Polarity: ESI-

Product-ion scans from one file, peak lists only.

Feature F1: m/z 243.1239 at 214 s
	243.1241 <1.000>
	225.1137 <0.543>

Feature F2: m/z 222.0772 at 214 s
	222.0772 <1.000>

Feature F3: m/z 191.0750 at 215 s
	79.9574 <1.000>
	191.0750 <0.283>

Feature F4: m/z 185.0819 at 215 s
	185.0820 <1.000>
	141.0922 <0.889>

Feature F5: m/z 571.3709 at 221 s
	285.1819 <1.000>
	286.1852 <0.150>
	571.3710 <0.030>

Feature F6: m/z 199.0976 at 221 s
	155.1078 <1.000>
	199.0976 <0.108>

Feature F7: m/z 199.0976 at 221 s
	155.1079 <1.000>
	199.0979 <0.457>

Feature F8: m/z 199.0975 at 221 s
	155.1078 <1.000>
	199.0976 <0.135>

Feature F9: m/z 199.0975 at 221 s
	155.1078 <1.000>
	199.0980 <0.422>

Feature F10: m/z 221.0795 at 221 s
	221.0797 <1.000>
	195.1004 <0.262>

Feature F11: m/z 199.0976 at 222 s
	155.1080 <1.000>
	199.0980 <0.161>

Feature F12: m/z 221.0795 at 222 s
	221.0798 <1.000>
	195.1005 <0.236>

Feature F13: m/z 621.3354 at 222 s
	621.3355 <1.000>

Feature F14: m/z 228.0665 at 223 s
	228.0663 <1.000>

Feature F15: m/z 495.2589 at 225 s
	495.2589 <1.000>

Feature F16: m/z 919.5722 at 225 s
	919.5722 <1.000>

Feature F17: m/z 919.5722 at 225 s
	459.2827 <1.000>
	158.1188 <0.154>
	415.2564 <0.118>

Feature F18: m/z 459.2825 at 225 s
	459.2825 <1.000>

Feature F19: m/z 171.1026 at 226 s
	171.1028 <1.000>
	127.1130 <0.054>

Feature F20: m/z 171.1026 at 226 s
	171.1028 <1.000>
	127.1130 <0.050>

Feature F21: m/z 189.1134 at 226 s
	171.1030 <1.000>
	189.1138 <0.112>

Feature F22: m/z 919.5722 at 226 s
	459.2829 <1.000>
	158.1187 <0.127>
	415.2564 <0.125>

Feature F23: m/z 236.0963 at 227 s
	79.9573 <1.000>
	236.0965 <0.708>

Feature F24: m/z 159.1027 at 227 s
	155.1078 <1.000>
	159.1027 <0.739>

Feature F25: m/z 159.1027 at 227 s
	59.0135 <1.000>
	159.1027 <0.221>

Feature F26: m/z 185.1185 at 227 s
	123.0817 <1.000>
	141.0923 <0.764>
	185.1183 <0.139>

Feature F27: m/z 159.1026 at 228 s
	59.0135 <1.000>
	159.1028 <0.180>

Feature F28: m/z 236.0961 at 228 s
	79.9573 <1.000>
	236.0960 <0.743>

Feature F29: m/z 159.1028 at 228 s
	59.0135 <1.000>
	159.1029 <0.221>

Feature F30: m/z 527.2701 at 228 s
	527.2701 <1.000>

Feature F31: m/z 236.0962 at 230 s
	236.0963 <1.000>

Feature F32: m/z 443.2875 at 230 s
	443.2874 <1.000>

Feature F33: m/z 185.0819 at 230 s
	185.0819 <1.000>

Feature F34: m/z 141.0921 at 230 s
	141.0922 <1.000>

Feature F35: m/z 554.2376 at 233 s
	554.2376 <1.000>

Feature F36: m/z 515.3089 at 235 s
	515.3090 <1.000>

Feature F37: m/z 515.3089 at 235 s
	158.1188 <1.000>
	471.2828 <0.642>
	515.3124 <0.545>
	441.2731 <0.339>
	227.2130 <0.335>

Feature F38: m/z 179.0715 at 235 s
	179.0717 <1.000>

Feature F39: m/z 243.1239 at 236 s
	146.9614 <1.000>

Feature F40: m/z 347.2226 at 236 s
	347.2229 <1.000>
	329.2123 <0.143>

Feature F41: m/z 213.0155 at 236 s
	197.9922 <1.000>
	213.0157 <0.608>

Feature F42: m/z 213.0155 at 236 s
	197.9919 <1.000>
	213.0154 <0.639>

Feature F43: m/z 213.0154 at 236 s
	197.9921 <1.000>
	213.0155 <0.848>

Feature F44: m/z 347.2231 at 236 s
	347.2233 <1.000>
	329.2128 <0.158>

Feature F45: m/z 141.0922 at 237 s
	141.0922 <1.000>

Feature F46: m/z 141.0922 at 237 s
	141.0923 <1.000>
	141.0460 <0.573>

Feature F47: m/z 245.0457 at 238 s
	245.0459 <1.000>
	137.0245 <0.277>

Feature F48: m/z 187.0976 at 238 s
	125.0971 <1.000>
	187.0975 <0.912>

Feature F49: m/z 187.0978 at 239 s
	125.0973 <1.000>
	187.0976 <0.903>

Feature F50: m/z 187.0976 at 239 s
	125.0973 <1.000>
	187.0976 <0.705>

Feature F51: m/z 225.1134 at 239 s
	225.1132 <1.000>
	207.1026 <0.771>

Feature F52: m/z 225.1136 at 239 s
	225.1136 <1.000>

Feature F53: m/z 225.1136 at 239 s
	181.1237 <1.000>
	225.1136 <0.236>

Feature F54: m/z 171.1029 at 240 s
	59.0135 <1.000>
	171.1029 <0.875>

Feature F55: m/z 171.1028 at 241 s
	171.1026 <1.000>
	59.0135 <0.699>

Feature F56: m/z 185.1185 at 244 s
	73.0293 <1.000>
	185.1183 <0.352>

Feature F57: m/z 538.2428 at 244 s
	538.2429 <1.000>

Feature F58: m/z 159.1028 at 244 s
	113.0974 <1.000>
	159.1029 <0.527>

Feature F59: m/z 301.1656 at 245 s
	183.1387 <1.000>
	301.1642 <0.344>

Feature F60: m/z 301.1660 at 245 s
	183.1393 <1.000>
	301.1664 <0.203>

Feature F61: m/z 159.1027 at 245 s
	113.0973 <1.000>
	159.1028 <0.936>

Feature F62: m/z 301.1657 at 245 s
	183.1392 <1.000>
	301.1646 <0.200>

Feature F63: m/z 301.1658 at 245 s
	183.1393 <1.000>
	301.1656 <0.386>

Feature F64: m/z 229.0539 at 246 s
	229.0540 <1.000>

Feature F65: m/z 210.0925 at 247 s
	210.0926 <1.000>
	195.0691 <0.359>

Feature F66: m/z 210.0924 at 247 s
	210.0925 <1.000>
	195.0690 <0.368>

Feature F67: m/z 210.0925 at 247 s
	210.0925 <1.000>

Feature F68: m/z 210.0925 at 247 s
	210.0923 <1.000>
	195.0688 <0.339>

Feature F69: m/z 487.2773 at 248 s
	487.2770 <1.000>

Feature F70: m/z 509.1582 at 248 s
	509.1580 <1.000>
	473.1818 <0.326>

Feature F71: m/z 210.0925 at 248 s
	210.0926 <1.000>
	195.0691 <0.375>

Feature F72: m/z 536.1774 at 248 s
	61.9881 <1.000>
	536.1761 <0.044>

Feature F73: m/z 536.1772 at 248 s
	536.1772 <1.000>

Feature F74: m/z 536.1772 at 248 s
	61.9880 <1.000>
	536.1761 <0.064>

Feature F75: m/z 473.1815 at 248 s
	473.1816 <1.000>

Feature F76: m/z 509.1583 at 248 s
	509.1573 <1.000>
	509.2447 <0.877>

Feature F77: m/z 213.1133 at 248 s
	213.1133 <1.000>

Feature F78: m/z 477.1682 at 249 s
	477.1680 <1.000>
	441.1909 <0.127>

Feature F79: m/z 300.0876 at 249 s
	300.0876 <1.000>
	258.0771 <0.966>

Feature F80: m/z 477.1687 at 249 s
	477.1671 <1.000>

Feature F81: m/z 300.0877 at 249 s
	300.0877 <1.000>
	258.0772 <0.893>

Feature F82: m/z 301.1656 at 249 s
	183.1388 <1.000>
	301.1654 <0.404>

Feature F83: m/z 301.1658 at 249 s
	183.1390 <1.000>
	301.1667 <0.215>

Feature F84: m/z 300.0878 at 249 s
	300.0879 <1.000>
	258.0774 <0.913>

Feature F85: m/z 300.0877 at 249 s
	300.0877 <1.000>
	171.1026 <0.193>

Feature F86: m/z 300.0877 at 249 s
	300.0879 <1.000>
	258.0773 <0.880>

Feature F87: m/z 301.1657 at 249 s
	183.1392 <1.000>
	301.1664 <0.354>

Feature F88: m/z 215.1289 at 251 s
	215.1291 <1.000>
	197.1186 <0.326>

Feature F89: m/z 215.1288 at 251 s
	215.1290 <1.000>
	153.1287 <0.371>

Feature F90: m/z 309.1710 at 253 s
	309.1714 <1.000>
	265.1811 <0.983>

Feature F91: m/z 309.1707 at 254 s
	309.1712 <1.000>
	265.1807 <0.604>
